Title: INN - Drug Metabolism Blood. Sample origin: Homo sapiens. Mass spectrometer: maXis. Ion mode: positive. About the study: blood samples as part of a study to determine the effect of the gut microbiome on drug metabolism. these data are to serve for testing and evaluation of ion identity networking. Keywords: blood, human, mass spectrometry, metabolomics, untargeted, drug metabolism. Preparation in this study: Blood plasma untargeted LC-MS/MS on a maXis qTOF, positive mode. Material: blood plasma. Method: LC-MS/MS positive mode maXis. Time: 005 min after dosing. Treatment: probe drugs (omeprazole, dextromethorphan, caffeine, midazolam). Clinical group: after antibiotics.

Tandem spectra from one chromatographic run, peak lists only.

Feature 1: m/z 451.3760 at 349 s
m=451.3763;h=1000,m=449.3230;h=106,m=449.2645;h=103,m=417.3757;h=86,m=433.3524;h=83,m=264.2819;h=71,m=187.0413;h=70,m=227.1556;h=65,m=197.1633;h=63,m=405.3658;h=63,m=187.1439;h=61,m=300.2364;h=60,m=449.3712;h=60,m=295.2582;h=55

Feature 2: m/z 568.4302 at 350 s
m=568.4271;h=1000,m=565.5704;h=718,m=145.1022;h=450,m=319.2239;h=447,m=566.4192;h=447,m=566.5748;h=400,m=281.2470;h=371,m=279.2353;h=354,m=159.0676;h=311,m=157.1033;h=307,m=159.1193;h=307,m=273.1826;h=303,m=476.3717;h=300,m=144.0937;h=286

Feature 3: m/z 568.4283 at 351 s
m=566.4420;h=1000,m=310.3079;h=967,m=568.4277;h=833,m=282.2801;h=628,m=279.2318;h=494,m=551.4662;h=461,m=239.1826;h=439,m=159.1202;h=433,m=339.2535;h=433,m=565.5701;h=411,m=565.4399;h=406,m=299.3125;h=400,m=281.2922;h=395,m=549.4607;h=378

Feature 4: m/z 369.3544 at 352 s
m=369.3570;h=1000,m=147.1129;h=354,m=175.1449;h=286,m=109.1005;h=252,m=161.1322;h=238,m=123.1158;h=119,m=133.1010;h=116,m=93.0677;h=109,m=135.0014;h=109,m=291.0710;h=109,m=351.2884;h=109,m=293.1585;h=102,m=313.2785;h=99,m=259.2459;h=95

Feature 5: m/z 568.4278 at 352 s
m=279.2320;h=1000,m=566.5665;h=730,m=565.4416;h=718,m=533.4518;h=688,m=549.4485;h=612,m=565.5640;h=494,m=309.3216;h=488,m=282.2730;h=482,m=550.4572;h=459,m=297.2502;h=394,m=283.2818;h=382,m=552.4604;h=353,m=151.1114;h=347,m=551.4719;h=335

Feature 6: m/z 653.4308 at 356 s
m=391.1983;h=1000,m=393.1924;h=546,m=653.4256;h=518,m=371.1714;h=317,m=373.1889;h=262,m=651.4032;h=205,m=392.1992;h=199,m=619.4248;h=163,m=389.1757;h=146,m=375.1830;h=125,m=621.4736;h=114,m=372.1770;h=113,m=295.1273;h=88,m=650.4604;h=76

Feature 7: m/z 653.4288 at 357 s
m=391.1994;h=1000,m=653.4345;h=510,m=393.1955;h=345,m=373.1919;h=268,m=371.1685;h=223,m=392.2034;h=192,m=394.2099;h=167,m=170.9960;h=141,m=651.4436;h=97,m=389.1785;h=90,m=651.3866;h=90,m=389.2148;h=80,m=185.0065;h=74,m=279.0955;h=73

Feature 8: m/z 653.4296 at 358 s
m=391.1993;h=1000,m=653.4346;h=433,m=393.1958;h=411,m=373.1864;h=284,m=371.1801;h=245,m=389.1808;h=189,m=279.2327;h=148,m=372.1822;h=136,m=651.3981;h=136,m=392.1945;h=128,m=392.2262;h=106,m=651.4363;h=106,m=375.1753;h=103,m=191.0003;h=90

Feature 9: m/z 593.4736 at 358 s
m=591.4590;h=1000,m=279.2323;h=373,m=593.4734;h=319,m=337.2360;h=226,m=590.4469;h=205,m=281.2469;h=136,m=280.2333;h=131,m=339.2494;h=99,m=591.3985;h=88,m=297.2426;h=83,m=171.1029;h=78,m=109.0998;h=64,m=579.5074;h=62,m=299.2563;h=61

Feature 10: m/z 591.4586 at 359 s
m=589.4427;h=1000,m=591.4612;h=785,m=279.2322;h=193,m=337.2364;h=123,m=557.4581;h=76,m=339.2493;h=62,m=575.4685;h=49,m=338.2336;h=48,m=319.2265;h=45,m=263.2408;h=42

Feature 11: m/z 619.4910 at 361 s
m=619.4918;h=1000,m=617.4783;h=320,m=339.2519;h=280,m=337.2354;h=82,m=340.2540;h=40,m=616.4637;h=33,m=617.4065;h=21,m=540.0031;h=18,m=341.2090;h=17,m=477.9923;h=16,m=338.2458;h=15

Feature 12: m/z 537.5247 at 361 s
m=282.2805;h=1000,m=281.2973;h=283,m=299.3068;h=255,m=283.2794;h=178,m=497.2711;h=90,m=317.2125;h=89,m=311.2907;h=83,m=300.3135;h=80,m=501.4554;h=68,m=191.1068;h=48,m=484.3965;h=48,m=520.5314;h=48,m=175.1425;h=47,m=498.4289;h=46

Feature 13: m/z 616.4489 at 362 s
m=339.2515;h=1000,m=337.2357;h=702,m=340.2563;h=231,m=613.4422;h=164,m=335.2248;h=154,m=321.2379;h=153,m=614.4675;h=133,m=338.2347;h=103,m=319.2255;h=100,m=179.1432;h=80,m=281.2507;h=74,m=282.2517;h=67,m=579.4963;h=62,m=339.2123;h=61

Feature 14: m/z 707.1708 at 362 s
m=707.1685;h=1000,m=372.1054;h=63,m=445.1354;h=52,m=446.1341;h=48,m=355.0693;h=45,m=431.0971;h=45,m=373.0966;h=39,m=433.0795;h=37,m=297.0985;h=36,m=638.4332;h=36,m=705.4288;h=36,m=357.0746;h=35,m=361.0248;h=35,m=448.1226;h=33

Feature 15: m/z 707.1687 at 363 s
m=707.1699;h=1000,m=372.0997;h=78,m=355.0688;h=59,m=371.1021;h=57,m=356.0815;h=55,m=301.0652;h=31,m=431.0914;h=30,m=430.0918;h=29,m=357.0691;h=22,m=223.0654;h=22,m=703.4717;h=21,m=359.0301;h=20,m=374.1025;h=17,m=705.4846;h=17

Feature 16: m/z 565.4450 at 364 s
m=565.4471;h=1000,m=299.3001;h=172,m=545.4973;h=159,m=563.3845;h=132,m=563.4457;h=118,m=343.2284;h=99,m=339.2588;h=98,m=544.4799;h=94,m=83.0831;h=93,m=311.3087;h=88,m=279.2270;h=87,m=239.0707;h=82,m=172.9902;h=79,m=281.3029;h=79

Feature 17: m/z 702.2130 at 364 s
m=355.0712;h=1000,m=371.1018;h=716,m=223.0682;h=706,m=356.0731;h=640,m=372.1027;h=574,m=429.0873;h=325,m=445.1412;h=318,m=430.0963;h=308,m=297.0811;h=287,m=446.1259;h=239,m=663.4616;h=239,m=341.0324;h=214,m=282.0565;h=187,m=373.0876;h=180

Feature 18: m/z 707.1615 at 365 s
m=707.1666;h=1000,m=355.0662;h=103,m=431.0960;h=88,m=140.0808;h=57,m=567.8564;h=55,m=229.1931;h=54,m=287.0166;h=52,m=595.4230;h=52,m=343.0468;h=49,m=487.8394;h=49,m=153.9907;h=48,m=481.3649;h=48,m=356.0697;h=46,m=432.0827;h=46

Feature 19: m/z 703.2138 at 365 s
m=355.0716;h=1000,m=371.0999;h=979,m=429.0823;h=759,m=223.0636;h=638,m=446.1267;h=518,m=225.0584;h=489,m=301.0689;h=468,m=297.0818;h=397,m=341.0171;h=397,m=700.4557;h=397,m=299.0638;h=383,m=356.0717;h=362,m=372.1070;h=347,m=535.7800;h=312

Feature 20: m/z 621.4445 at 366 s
m=619.4903;h=1000,m=339.2531;h=327,m=618.4813;h=147,m=540.0062;h=116,m=341.2066;h=114,m=337.2355;h=73,m=619.4162;h=71,m=455.9782;h=57,m=540.9946;h=56,m=413.9737;h=53,m=415.9692;h=47,m=605.5038;h=46,m=558.0095;h=45,m=340.2503;h=44

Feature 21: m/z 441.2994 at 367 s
m=441.2976;h=1000,m=393.2897;h=138,m=419.9956;h=138,m=279.2294;h=117,m=439.1950;h=117,m=206.9057;h=115,m=162.9128;h=106,m=294.1404;h=100,m=247.1329;h=92,m=275.1055;h=92,m=80.9470;h=89,m=296.1219;h=89,m=243.8462;h=86,m=281.9202;h=83

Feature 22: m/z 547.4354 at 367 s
m=547.4303;h=1000,m=405.2938;h=575,m=313.2807;h=542,m=337.1645;h=533,m=433.3258;h=500,m=295.2334;h=458,m=527.5251;h=442,m=273.1826;h=433,m=364.2000;h=408,m=322.8035;h=392,m=545.4193;h=375,m=395.0025;h=333,m=497.4438;h=333,m=277.2307;h=317

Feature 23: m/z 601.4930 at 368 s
m=599.4608;h=1000,m=580.5021;h=121,m=598.4565;h=100,m=155.1113;h=95,m=263.2389;h=94,m=302.2329;h=69,m=439.2786;h=64,m=279.2402;h=63,m=291.2149;h=61,m=282.2572;h=60,m=404.3661;h=54,m=435.3934;h=54,m=281.2525;h=52,m=460.3496;h=52

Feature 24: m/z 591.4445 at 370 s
m=337.2334;h=1000,m=589.4429;h=684,m=339.2538;h=660,m=589.3897;h=551,m=310.3078;h=462,m=338.2383;h=336,m=190.9020;h=287,m=327.3407;h=251,m=279.2298;h=227,m=309.3299;h=223,m=340.2549;h=219,m=589.5654;h=202,m=319.2179;h=178,m=263.2403;h=174

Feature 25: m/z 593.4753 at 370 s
m=593.4757;h=1000,m=591.4628;h=963,m=339.2534;h=301,m=337.2323;h=242,m=310.3218;h=130,m=319.2258;h=108,m=281.2511;h=83,m=591.4027;h=69,m=321.2393;h=57,m=590.4432;h=56,m=200.0323;h=54,m=327.3382;h=51,m=263.2649;h=47,m=277.2188;h=46

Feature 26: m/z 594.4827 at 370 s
m=591.4620;h=1000,m=592.4597;h=388,m=594.4751;h=273,m=310.3172;h=239,m=337.2308;h=184,m=338.2347;h=111,m=339.2473;h=103,m=321.2416;h=87,m=309.3247;h=86,m=327.3444;h=81,m=277.2159;h=72,m=319.2214;h=66,m=311.3112;h=61,m=579.5052;h=50

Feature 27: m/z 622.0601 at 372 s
m=619.4929;h=1000,m=620.4930;h=458,m=540.0049;h=179,m=289.9446;h=87,m=339.2502;h=86,m=190.9033;h=83,m=287.9495;h=83,m=618.4704;h=74,m=227.9231;h=71,m=455.9803;h=66,m=274.9272;h=57,m=226.9666;h=51,m=309.1463;h=50,m=322.2470;h=46

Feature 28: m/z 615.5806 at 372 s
m=337.2375;h=1000,m=339.2512;h=425,m=613.4379;h=344,m=338.2421;h=308,m=317.2039;h=275,m=613.4872;h=267,m=319.2239;h=223,m=320.2276;h=223,m=407.3543;h=219,m=339.1663;h=162,m=486.4370;h=158,m=314.8027;h=154,m=259.1016;h=150,m=315.1832;h=142

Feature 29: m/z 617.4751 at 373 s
m=617.4767;h=1000,m=339.2524;h=234,m=615.5825;h=174,m=615.4520;h=159,m=337.2365;h=117,m=540.0068;h=80,m=321.2449;h=64,m=339.1605;h=64,m=343.2238;h=61,m=337.1672;h=60,m=279.2351;h=55,m=341.2092;h=55,m=477.9814;h=54,m=340.2586;h=50

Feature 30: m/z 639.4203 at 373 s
m=603.4381;h=1000,m=80.9463;h=178,m=343.2313;h=166,m=604.4344;h=146,m=361.2348;h=140,m=324.1996;h=120,m=596.1236;h=114,m=360.1459;h=105,m=171.0137;h=102,m=305.0619;h=102,m=637.5350;h=102,m=429.1036;h=99,m=241.0715;h=96,m=594.5524;h=93

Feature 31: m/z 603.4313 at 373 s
m=601.4796;h=1000,m=603.4348;h=473,m=600.4686;h=469,m=324.2089;h=309,m=601.4249;h=158,m=325.2024;h=118,m=297.1362;h=97,m=341.3148;h=95,m=207.0638;h=88,m=441.3041;h=86,m=599.4615;h=84,m=431.3884;h=81,m=541.4758;h=79,m=435.2196;h=77

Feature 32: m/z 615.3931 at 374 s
m=337.2372;h=1000,m=337.1657;h=903,m=613.4490;h=820,m=339.1599;h=498,m=279.2315;h=474,m=339.2550;h=428,m=319.2329;h=290,m=95.0829;h=276,m=338.2409;h=267,m=303.1867;h=249,m=341.2119;h=226,m=208.0745;h=221,m=276.7916;h=221,m=211.1995;h=203

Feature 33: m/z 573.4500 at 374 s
m=295.2247;h=1000,m=301.2131;h=463,m=571.4277;h=413,m=131.0845;h=309,m=368.9154;h=185,m=281.2448;h=168,m=149.1354;h=161,m=226.9556;h=158,m=279.2325;h=151,m=322.2619;h=151,m=371.3312;h=151,m=315.2264;h=144,m=273.1872;h=128,m=189.1645;h=124

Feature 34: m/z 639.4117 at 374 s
m=603.4349;h=1000,m=604.4404;h=336,m=324.2041;h=188,m=361.2298;h=168,m=637.3605;h=151,m=362.1659;h=145,m=259.1729;h=142,m=359.2109;h=136,m=203.0558;h=133,m=323.1978;h=113,m=325.2146;h=113,m=611.9349;h=113,m=381.1300;h=107,m=306.8185;h=104

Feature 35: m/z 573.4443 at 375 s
m=281.2574;h=1000,m=301.2124;h=633,m=321.2384;h=592,m=319.2179;h=583,m=293.2128;h=541,m=419.3882;h=400,m=394.3029;h=367,m=559.4751;h=342,m=274.1859;h=308,m=461.3629;h=292,m=217.0793;h=283,m=296.2257;h=275,m=570.4080;h=275,m=224.9910;h=267

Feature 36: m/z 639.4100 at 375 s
m=603.4404;h=1000,m=604.4332;h=440,m=637.4090;h=233,m=311.2953;h=201,m=361.2291;h=189,m=324.2033;h=166,m=343.2262;h=128,m=209.1544;h=120,m=587.3421;h=111,m=636.4345;h=105,m=235.0063;h=96,m=619.4224;h=96,m=162.8728;h=93,m=339.1767;h=93

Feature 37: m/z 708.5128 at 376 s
m=663.4578;h=1000,m=607.3892;h=444,m=495.2628;h=330,m=551.3303;h=265,m=664.4536;h=258,m=608.3832;h=229,m=552.3333;h=190,m=663.4052;h=163,m=708.5096;h=127,m=162.9051;h=124,m=645.4432;h=121,m=441.2082;h=114,m=559.4775;h=114,m=666.4854;h=114

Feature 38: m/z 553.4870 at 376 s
m=550.6293;h=1000,m=551.6286;h=304,m=535.4684;h=220,m=533.4562;h=117,m=517.4660;h=96,m=489.4674;h=94,m=550.5607;h=76,m=81.0718;h=66,m=490.4708;h=63,m=205.1566;h=59,m=109.1032;h=56,m=139.0626;h=56,m=551.5256;h=55,m=98.1039;h=52

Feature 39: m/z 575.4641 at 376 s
m=575.4670;h=1000,m=573.4518;h=283,m=559.4833;h=261,m=523.4500;h=152,m=541.3797;h=137,m=301.2076;h=124,m=573.3799;h=107,m=561.4930;h=100,m=237.1836;h=94,m=242.0093;h=91,m=340.2572;h=89,m=442.3756;h=89,m=123.1143;h=85,m=497.2877;h=85

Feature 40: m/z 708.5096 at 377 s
m=663.4528;h=1000,m=607.3969;h=744,m=551.3215;h=716,m=664.4603;h=451,m=495.2635;h=387,m=439.1986;h=268,m=552.3230;h=263,m=608.4001;h=199,m=609.3845;h=149,m=206.8757;h=140,m=665.4574;h=121,m=184.8989;h=101,m=606.9849;h=92,m=564.3353;h=89

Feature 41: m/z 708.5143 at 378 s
m=663.4548;h=1000,m=708.5125;h=627,m=607.3889;h=448,m=664.4581;h=440,m=551.3274;h=187,m=552.3426;h=180,m=495.2644;h=174,m=608.3959;h=163,m=665.4630;h=146,m=439.2037;h=102,m=591.3921;h=86,m=573.3867;h=78,m=327.0723;h=68,m=587.4205;h=61

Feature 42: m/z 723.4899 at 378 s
m=685.4351;h=1000,m=686.4388;h=347,m=663.4525;h=107,m=551.3335;h=62,m=607.3929;h=61,m=664.4554;h=56,m=687.4419;h=53

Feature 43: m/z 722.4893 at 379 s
m=685.4369;h=1000,m=686.4405;h=325,m=663.4557;h=162,m=607.3912;h=82,m=664.4586;h=73,m=551.3314;h=72,m=495.2675;h=41

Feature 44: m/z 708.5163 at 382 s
m=663.4553;h=1000,m=607.4045;h=498,m=664.4526;h=432,m=708.5090;h=425,m=495.2674;h=327,m=551.3345;h=284,m=439.2021;h=241,m=608.3871;h=237,m=643.4280;h=171,m=665.4529;h=160,m=539.3716;h=147,m=552.3260;h=137,m=193.0926;h=130,m=706.4362;h=120

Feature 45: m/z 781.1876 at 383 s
m=781.1906;h=1000,m=355.0705;h=264,m=371.1017;h=205,m=359.0318;h=148,m=357.0671;h=124,m=372.0967;h=100,m=430.0881;h=89,m=356.0661;h=84,m=446.1158;h=84,m=445.1250;h=79,m=449.1174;h=73,m=168.1713;h=72,m=207.0331;h=70,m=341.0181;h=68

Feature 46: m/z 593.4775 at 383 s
m=593.4743;h=1000,m=310.3128;h=207,m=327.3395;h=154,m=591.4548;h=114,m=321.2407;h=95,m=309.3272;h=86,m=339.2492;h=73,m=317.2086;h=66,m=166.1363;h=41,m=500.4864;h=36,m=279.2386;h=33,m=308.1494;h=31,m=518.4966;h=31,m=511.4442;h=30

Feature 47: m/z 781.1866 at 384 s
m=781.1852;h=1000,m=355.0752;h=119,m=373.1013;h=116,m=372.1065;h=115,m=356.0693;h=87,m=357.0665;h=83,m=371.1008;h=82,m=447.1216;h=81,m=301.0633;h=50,m=223.0618;h=48,m=285.0115;h=35,m=505.1077;h=34,m=267.0018;h=33,m=341.0181;h=33

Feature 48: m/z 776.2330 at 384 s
m=355.0708;h=1000,m=371.1016;h=797,m=445.1211;h=484,m=356.0707;h=381,m=372.0985;h=336,m=429.0872;h=330,m=281.0494;h=298,m=359.0274;h=282,m=299.0631;h=257,m=446.1240;h=255,m=297.0862;h=198,m=503.1073;h=182,m=266.9988;h=170,m=357.0694;h=160

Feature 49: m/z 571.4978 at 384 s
m=568.5716;h=1000,m=301.2145;h=319,m=569.4401;h=226,m=299.2589;h=219,m=569.3420;h=163,m=245.2267;h=159,m=311.2903;h=159,m=195.1849;h=153,m=239.1128;h=143,m=240.2034;h=140,m=535.3765;h=136,m=80.9474;h=130,m=245.0508;h=130,m=135.1219;h=123

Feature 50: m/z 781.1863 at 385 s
m=781.1875;h=1000,m=373.0979;h=110,m=355.0713;h=98,m=371.1007;h=91,m=223.0654;h=86,m=301.0598;h=82,m=356.0749;h=75,m=149.0468;h=66,m=447.1192;h=64,m=372.1057;h=57,m=285.0087;h=56,m=429.0931;h=55,m=357.0737;h=53,m=300.0686;h=50

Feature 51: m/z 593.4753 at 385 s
m=593.4765;h=1000,m=339.2532;h=160,m=321.2398;h=131,m=327.3333;h=115,m=310.3088;h=106,m=317.2072;h=101,m=311.3149;h=74,m=279.2379;h=66,m=341.2565;h=62,m=190.9025;h=52,m=591.4517;h=50,m=409.9769;h=47,m=253.2620;h=45,m=282.2878;h=40

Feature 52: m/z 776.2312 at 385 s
m=355.0705;h=1000,m=371.1040;h=623,m=299.0643;h=512,m=223.0656;h=486,m=297.0822;h=392,m=356.0773;h=381,m=281.0514;h=379,m=372.0991;h=331,m=373.0973;h=292,m=373.0752;h=268,m=429.0921;h=244,m=225.0448;h=231,m=445.1209;h=214,m=359.0269;h=211

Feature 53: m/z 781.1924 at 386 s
m=781.1840;h=1000,m=355.0721;h=259,m=371.1024;h=115,m=357.0699;h=106,m=373.1003;h=100,m=297.0850;h=88,m=447.1181;h=88,m=372.1047;h=85,m=356.0744;h=83,m=374.0970;h=78,m=184.0725;h=75,m=223.0571;h=70,m=360.0302;h=68,m=503.1044;h=68

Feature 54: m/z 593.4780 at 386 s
m=593.4734;h=1000,m=339.2563;h=318,m=310.3149;h=257,m=327.3342;h=162,m=591.4556;h=115,m=331.1165;h=108,m=309.3284;h=99,m=321.2460;h=99,m=107.0853;h=97,m=271.0062;h=97,m=291.1484;h=97,m=530.4656;h=95,m=279.2365;h=90,m=339.3090;h=90

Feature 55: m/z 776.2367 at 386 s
m=355.0736;h=1000,m=371.1049;h=833,m=372.1060;h=378,m=356.0722;h=320,m=359.0294;h=318,m=445.1220;h=272,m=299.0604;h=222,m=429.0915;h=220,m=266.9974;h=194,m=503.1105;h=185,m=430.0841;h=181,m=297.0855;h=167,m=281.0474;h=153,m=373.0994;h=153

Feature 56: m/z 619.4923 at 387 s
m=619.4937;h=1000,m=617.4688;h=134,m=343.2221;h=75,m=540.0058;h=74,m=339.2507;h=72,m=352.9370;h=52,m=477.9991;h=51,m=616.5841;h=46,m=617.4072;h=44,m=246.9284;h=40,m=168.9739;h=39,m=212.9127;h=37,m=321.2532;h=37,m=243.9317;h=30

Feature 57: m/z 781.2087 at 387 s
m=447.1286;h=1000,m=124.0852;h=906,m=430.0915;h=729,m=184.0724;h=577,m=223.0623;h=577,m=230.2492;h=471,m=225.0399;h=459,m=297.0251;h=459,m=445.1230;h=459,m=122.0977;h=435,m=358.0706;h=435,m=719.9235;h=435,m=175.0334;h=424,m=133.1142;h=412

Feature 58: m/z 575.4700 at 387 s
m=433.3290;h=1000,m=575.4675;h=824,m=573.4822;h=270,m=301.2101;h=182,m=532.2812;h=168,m=487.3726;h=151,m=572.4352;h=139,m=388.3381;h=125,m=364.7489;h=114,m=142.0556;h=102,m=323.3150;h=99,m=219.2135;h=97,m=295.2333;h=97,m=409.1438;h=97

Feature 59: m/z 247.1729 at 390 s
m=124.0867;h=1000,m=247.1718;h=193,m=125.0907;h=108,m=189.1198;h=68,m=206.1467;h=64,m=166.9679;h=55,m=165.1128;h=45

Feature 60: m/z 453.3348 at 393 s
m=453.3338;h=1000,m=187.0368;h=667,m=166.1226;h=196,m=436.4036;h=186,m=80.9480;h=161,m=189.0452;h=148,m=286.8386;h=131,m=210.0354;h=127,m=198.8583;h=120,m=450.4769;h=117,m=205.1124;h=113,m=270.3167;h=113,m=123.1182;h=110,m=426.7197;h=110

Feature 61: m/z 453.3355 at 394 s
m=453.3375;h=1000,m=187.0370;h=449,m=188.0392;h=178,m=169.0093;h=104,m=284.2693;h=100,m=407.9743;h=93,m=348.1812;h=88,m=356.8823;h=86,m=375.2974;h=79,m=390.7681;h=79,m=413.2708;h=79,m=304.7873;h=74,m=451.2961;h=74,m=109.1008;h=72

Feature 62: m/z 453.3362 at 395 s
m=187.0375;h=1000,m=453.3358;h=590,m=451.2989;h=118,m=384.7448;h=99,m=283.8428;h=79,m=268.3082;h=72,m=431.0116;h=68,m=205.0891;h=66,m=188.0405;h=63,m=247.1317;h=63,m=279.9080;h=63,m=319.0580;h=61,m=450.3582;h=61,m=137.1290;h=59

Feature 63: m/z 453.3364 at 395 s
m=453.3391;h=1000,m=187.0383;h=564,m=188.0422;h=168,m=436.4123;h=140,m=80.9470;h=80,m=437.4132;h=57,m=409.1994;h=53,m=190.9035;h=52,m=363.7963;h=50,m=83.0221;h=45,m=159.0129;h=45,m=282.8209;h=44,m=367.1995;h=41,m=166.1283;h=40

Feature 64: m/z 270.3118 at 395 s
m=254.2485;h=1000,m=190.0054;h=393,m=135.9705;h=247

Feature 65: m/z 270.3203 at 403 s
m=123.0812;h=1000,m=241.8818;h=783,m=101.0724;h=652,m=184.2095;h=652,m=137.1294;h=544,m=189.1094;h=544,m=179.0958;h=456

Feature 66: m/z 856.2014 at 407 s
m=856.2105;h=1000,m=374.0982;h=181,m=299.0669;h=178,m=524.8359;h=153,m=223.0688;h=151,m=563.4017;h=140,m=689.5877;h=137,m=446.1285;h=115,m=353.0210;h=112,m=373.1036;h=101,m=92.0657;h=99,m=539.7762;h=99,m=344.9431;h=96,m=432.0993;h=96

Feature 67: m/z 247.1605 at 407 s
m=124.0871;h=1000,m=165.1134;h=132,m=125.0906;h=110,m=148.0869;h=95,m=189.1196;h=58,m=231.8628;h=43

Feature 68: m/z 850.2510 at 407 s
m=371.1034;h=1000,m=355.0705;h=676,m=372.1034;h=654,m=445.1222;h=436,m=356.0703;h=430,m=281.0526;h=302,m=446.1212;h=261,m=429.0982;h=252,m=447.1051;h=252,m=223.0645;h=249,m=359.0276;h=212,m=299.0638;h=197,m=297.0860;h=185,m=503.1040;h=169

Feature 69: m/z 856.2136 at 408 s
m=856.2135;h=1000,m=357.0679;h=207,m=356.0735;h=197,m=447.1161;h=197,m=373.1026;h=193,m=355.0734;h=176,m=371.1046;h=164,m=447.0934;h=162,m=361.0356;h=152,m=267.0088;h=106,m=374.0966;h=96,m=445.1158;h=96,m=223.0613;h=84,m=360.0271;h=82

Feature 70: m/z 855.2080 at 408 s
m=855.2114;h=1000,m=372.1031;h=430,m=356.0702;h=366,m=371.1075;h=268,m=299.0668;h=216,m=355.0681;h=205,m=446.1241;h=205,m=373.0990;h=187,m=357.0642;h=171,m=301.0616;h=170,m=445.1179;h=158,m=447.1221;h=136,m=267.0006;h=126,m=224.0642;h=117

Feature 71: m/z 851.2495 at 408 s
m=371.1042;h=1000,m=355.0724;h=943,m=445.1277;h=385,m=429.0893;h=355,m=299.0633;h=297,m=372.1001;h=285,m=447.1158;h=276,m=356.0678;h=262,m=357.0698;h=228,m=446.1183;h=224,m=266.9992;h=187,m=297.0817;h=176,m=223.0641;h=161,m=281.0546;h=132

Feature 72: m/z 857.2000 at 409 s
m=855.2148;h=1000,m=857.1986;h=450,m=360.0269;h=55,m=619.5277;h=50,m=345.0154;h=49,m=448.1158;h=46,m=691.5143;h=45,m=226.9640;h=43,m=407.8521;h=41,m=323.1249;h=40,m=343.0047;h=40,m=430.0894;h=40

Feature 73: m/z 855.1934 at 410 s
m=447.1237;h=1000,m=372.1053;h=924,m=355.0772;h=830,m=356.0731;h=678,m=357.0672;h=649,m=374.1033;h=620,m=300.0665;h=538,m=299.0598;h=497,m=373.0963;h=403,m=371.0984;h=333,m=431.0886;h=298,m=838.6980;h=292,m=372.0229;h=286,m=225.0915;h=281

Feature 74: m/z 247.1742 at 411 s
m=124.0865;h=1000,m=125.0904;h=114,m=80.9463;h=69

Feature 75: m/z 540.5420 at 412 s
m=540.5375;h=1000,m=282.2791;h=854,m=256.2683;h=292,m=284.3020;h=167,m=537.5366;h=158,m=207.0674;h=131,m=253.2654;h=122,m=189.0066;h=104,m=217.0796;h=104,m=365.1537;h=102,m=311.2917;h=99,m=264.2462;h=96,m=299.3118;h=96,m=408.3133;h=96

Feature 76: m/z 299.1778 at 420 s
m=299.1819;h=1000,m=282.0473;h=113,m=252.8671;h=80,m=90.9761;h=72,m=283.1819;h=72,m=297.2349;h=59

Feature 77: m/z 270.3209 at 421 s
m=186.2253;h=1000,m=254.1340;h=569,m=158.9855;h=431,m=132.9924;h=415,m=254.2513;h=385,m=184.8851;h=369,m=231.1207;h=339,m=139.9836;h=308

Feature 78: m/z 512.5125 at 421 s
m=512.5096;h=1000,m=256.2603;h=195,m=283.2644;h=177,m=257.2667;h=163,m=216.9251;h=104,m=206.9042;h=102,m=190.9109;h=83,m=212.9474;h=70,m=509.5862;h=70,m=345.1376;h=68,m=158.9662;h=66,m=267.0185;h=63,m=306.7634;h=63,m=156.9893;h=57

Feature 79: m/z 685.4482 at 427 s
m=231.9755;h=1000,m=683.5344;h=1000,m=147.1166;h=978,m=370.3606;h=932,m=158.9644;h=887,m=263.1462;h=818,m=190.9035;h=796,m=317.9097;h=796,m=215.1289;h=773,m=293.1137;h=750,m=573.3799;h=750,m=437.1811;h=704,m=501.3450;h=704,m=618.5569;h=704

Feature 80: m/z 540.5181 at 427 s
m=256.2664;h=1000,m=282.2834;h=835,m=538.5236;h=726,m=283.2935;h=685,m=283.1561;h=657,m=409.9962;h=548,m=537.5316;h=507,m=184.8871;h=479,m=281.2949;h=479,m=299.3014;h=466,m=203.0301;h=452,m=284.2893;h=452,m=369.1982;h=425,m=123.0412;h=384

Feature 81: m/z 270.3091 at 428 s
m=186.2214;h=1000,m=252.0423;h=800,m=80.9454;h=750,m=127.0755;h=650,m=224.0523;h=650

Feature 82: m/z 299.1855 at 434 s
m=299.1845;h=1000,m=254.1790;h=133,m=165.1289;h=101,m=252.8638;h=98,m=80.9492;h=90,m=162.9948;h=81,m=252.9093;h=69,m=253.1772;h=64

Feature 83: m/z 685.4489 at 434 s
m=441.2214;h=1000,m=564.3804;h=900,m=216.9257;h=879,m=646.4824;h=780,m=352.8968;h=760,m=683.4259;h=760,m=353.9935;h=720,m=158.9475;h=680,m=226.0197;h=620,m=325.1919;h=620,m=399.1990;h=620,m=664.1491;h=600,m=158.9649;h=560,m=666.5959;h=560

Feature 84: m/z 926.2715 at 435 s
m=371.1013;h=1000,m=355.0672;h=471,m=429.0812;h=331,m=372.1061;h=262,m=299.0594;h=206,m=356.0852;h=171,m=267.0078;h=155,m=924.2734;h=130,m=373.0965;h=127,m=301.0761;h=122,m=361.0282;h=104,m=208.0344;h=99,m=298.0887;h=99,m=697.0035;h=99

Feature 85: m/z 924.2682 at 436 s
m=371.1028;h=1000,m=355.0722;h=894,m=372.1056;h=702,m=429.0853;h=451,m=223.0650;h=407,m=341.0193;h=395,m=356.0686;h=348,m=430.0833;h=332,m=446.1201;h=323,m=431.0969;h=304,m=445.1149;h=285,m=357.0661;h=282,m=299.0633;h=263,m=225.0451;h=260

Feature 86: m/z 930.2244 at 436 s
m=930.2162;h=1000,m=355.0710;h=519,m=300.0662;h=335,m=373.1012;h=308,m=429.0925;h=278,m=357.0625;h=267,m=224.0630;h=229,m=233.9164;h=199,m=505.0976;h=196,m=223.0796;h=165,m=270.3184;h=162,m=299.0558;h=158,m=445.1165;h=158,m=447.1311;h=158

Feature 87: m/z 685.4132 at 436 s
m=322.9444;h=1000,m=421.2377;h=667,m=567.7153;h=649,m=401.1579;h=614,m=429.2927;h=579,m=683.6246;h=544,m=668.5471;h=526,m=280.0678;h=509,m=226.9451;h=491,m=364.8500;h=491,m=683.5814;h=474,m=499.4174;h=439,m=520.8310;h=439,m=539.0170;h=439

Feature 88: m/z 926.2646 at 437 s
m=355.0716;h=1000,m=372.1009;h=967,m=371.1013;h=815,m=445.1223;h=605,m=299.0631;h=435,m=430.0875;h=326,m=519.1411;h=323,m=926.2634;h=308,m=356.0686;h=304,m=373.1034;h=272,m=359.0294;h=235,m=429.0895;h=228,m=651.1423;h=207,m=298.0827;h=181

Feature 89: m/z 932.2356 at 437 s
m=929.2280;h=1000,m=930.2279;h=728,m=932.2224;h=407,m=901.2900;h=154,m=486.9835;h=136,m=389.1209;h=121,m=184.8933;h=118,m=206.8963;h=118,m=269.1470;h=118,m=930.0947;h=107,m=743.3988;h=104,m=407.1615;h=100,m=662.4512;h=100,m=728.8069;h=100

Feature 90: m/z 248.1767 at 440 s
m=124.0868;h=1000,m=80.9466;h=129,m=125.0872;h=104,m=206.1380;h=47,m=148.0891;h=41

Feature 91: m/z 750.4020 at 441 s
m=709.3819;h=1000,m=711.3824;h=604,m=710.3807;h=483,m=693.3470;h=357,m=697.3380;h=162,m=694.3355;h=153,m=460.8748;h=144,m=329.1278;h=129,m=696.3489;h=129,m=712.3734;h=120,m=695.3440;h=108,m=283.0918;h=102,m=524.2120;h=102,m=80.9467;h=99
